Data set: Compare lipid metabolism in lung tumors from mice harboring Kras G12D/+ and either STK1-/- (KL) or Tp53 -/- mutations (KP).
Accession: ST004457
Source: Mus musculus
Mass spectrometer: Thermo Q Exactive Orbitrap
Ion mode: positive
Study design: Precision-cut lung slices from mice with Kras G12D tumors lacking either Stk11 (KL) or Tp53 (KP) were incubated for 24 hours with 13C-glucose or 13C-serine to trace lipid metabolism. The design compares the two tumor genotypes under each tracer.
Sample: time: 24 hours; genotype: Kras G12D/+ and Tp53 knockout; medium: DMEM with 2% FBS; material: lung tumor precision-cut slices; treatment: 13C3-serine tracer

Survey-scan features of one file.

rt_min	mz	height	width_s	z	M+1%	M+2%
14.20	586.592	1.6e6	4	1	50	-
14.20	1244.220	1.3e6	4	1	122	62
14.20	680.655	1.2e6	6	-	-	-
14.20	826.668	8.0e5	14	-	-	-
14.21	1267.205	1.1e6	3	1	43	-
14.21	1485.304	8.6e5	6	1	93	59
14.22	647.561	1.3e6	5	-	-	-
14.22	660.569	6.9e5	6	-	-	-
14.22	665.591	3.0e6	6	-	-	-
14.22	894.737	1.5e6	15	-	-	-
14.22	876.684	9.4e5	7	1	60	-
14.23	1270.235	4.4e6	5	1	100	55
14.23	1292.217	2.5e6	5	1	99	47
14.23	890.723	2.4e6	13	1	55	-
14.23	636.656	1.4e6	6	-	-	-
14.23	834.637	1.3e6	6	1	70	-
14.23	677.655	1.2e6	6	1	58	-
14.24	818.664	6.4e6	9	1	62	-
14.24	555.535	5.5e6	5	1	36	6
14.24	538.528	2.3e6	5	-	-	-
14.24	1325.278	1.4e6	5	1	72	-
14.24	856.679	8.0e5	12	1	63	-
14.24	1017.765	7.7e5	8	-	-	-
14.25	813.685	7.7e6	26	1	51	-
14.25	707.677	4.9e6	12	-	-	-
14.25	622.579	2.5e6	7	1	49	-
14.25	906.260	1.6e6	5	1	71	65
14.25	1577.373	9.6e5	9	-	-	-
14.25	706.681	7.1e5	8	-	-	-
14.26	553.519	4.6e6	6	1	37	-
14.26	1303.295	2.3e6	4	1	94	43
14.26	692.666	7.1e5	8	-	-	-
14.27	570.546	5.6e6	7	1	39	9
14.27	820.670	1.1e6	9	-	-	-
14.27	746.597	9.2e5	5	-	-	-
14.27	1327.285	7.1e5	4	-	-	-
14.28	686.585	5.2e6	8	1	47	-
14.28	828.684	1.5e6	18	1	58	-
14.28	1553.382	1.5e6	9	1	114	61
14.28	600.608	1.1e6	6	1	35	-
14.28	906.695	7.6e5	6	-	-	-
14.28	815.554	7.2e5	31	-	-	-
14.29	673.620	7.8e5	9	-	-	-
14.30	654.666	2.4e6	9	-	-	-
14.30	708.680	2.1e6	13	1	40	-
14.30	1576.367	1.2e6	9	-	-	-
14.30	810.638	8.5e5	9	-	-	-
14.32	802.633	7.9e6	8	1	53	18
14.32	817.722	3.3e6	4	-	-	-
14.33	836.696	1.9e6	6	1	70	-
14.33	653.663	1.6e6	6	-	-	-
14.33	1575.364	9.8e5	10	-	-	-
14.34	652.659	1.9e6	5	-	-	-
14.34	583.548	7.2e5	5	-	-	-
14.36	927.742	4.5e6	10	1	61	28
14.36	773.715	3.1e6	15	-	-	-
14.36	852.685	3.0e6	7	1	53	-
14.36	771.685	3.0e6	16	-	-	-
14.36	779.735	2.2e6	16	1	62	67
14.36	597.545	2.2e6	6	1	34	-
14.36	838.703	1.3e6	4	-	-	-
14.36	943.716	1.2e6	18	-	-	-
14.36	1267.149	1.2e6	5	1	102	42
14.36	903.764	1.2e6	12	-	-	-
14.36	1030.805	9.6e5	14	1	63	-
14.36	790.692	9.4e5	15	1	64	-
14.36	888.802	6.9e5	23	-	-	-
14.36	619.528	4.1e6	5	1	43	-
14.36	858.739	4.1e6	6	1	59	25
14.36	772.712	2.6e6	18	-	-	-
14.36	866.662	1.4e6	16	1	66	-
14.36	941.743	1.4e6	12	1	58	-
14.36	920.852	9.3e5	17	-	-	-
14.36	787.762	8.9e5	11	-	-	-
14.36	807.718	8.0e5	20	-	-	-
14.37	775.722	2.8e6	16	1	70	100
14.37	696.687	9.7e5	5	1	37	-
14.38	774.719	2.1e6	17	-	-	-
14.39	793.702	1.6e6	10	1	45	-
14.39	919.849	1.4e6	14	-	-	-
14.39	782.745	9.8e5	17	-	-	-
14.39	847.690	9.8e5	12	-	-	-
14.40	840.729	2.2e6	6	-	-	-
14.40	940.739	1.9e6	15	-	-	-
14.40	628.552	1.1e6	7	-	-	-
14.40	783.749	1.1e6	13	1	80	106
14.40	1225.139	9.0e5	6	1	110	53
14.40	662.645	7.2e5	5	-	-	-
14.41	577.518	4.2e6	6	1	38	-
14.41	943.749	2.5e6	15	-	-	-
14.41	848.673	1.6e6	11	-	-	-
14.41	850.630	1.1e6	6	1	48	-
14.41	849.698	1.1e6	8	-	-	-
14.42	854.756	1.3e6	15	-	-	-
14.43	902.761	1.6e6	12	-	-	-
14.43	601.518	1.4e6	8	-	-	-
14.43	959.789	8.9e5	16	-	-	-
14.44	596.561	8.0e6	6	1	35	8
14.44	876.646	3.5e6	7	1	57	27
14.44	849.738	2.9e6	13	1	63	87
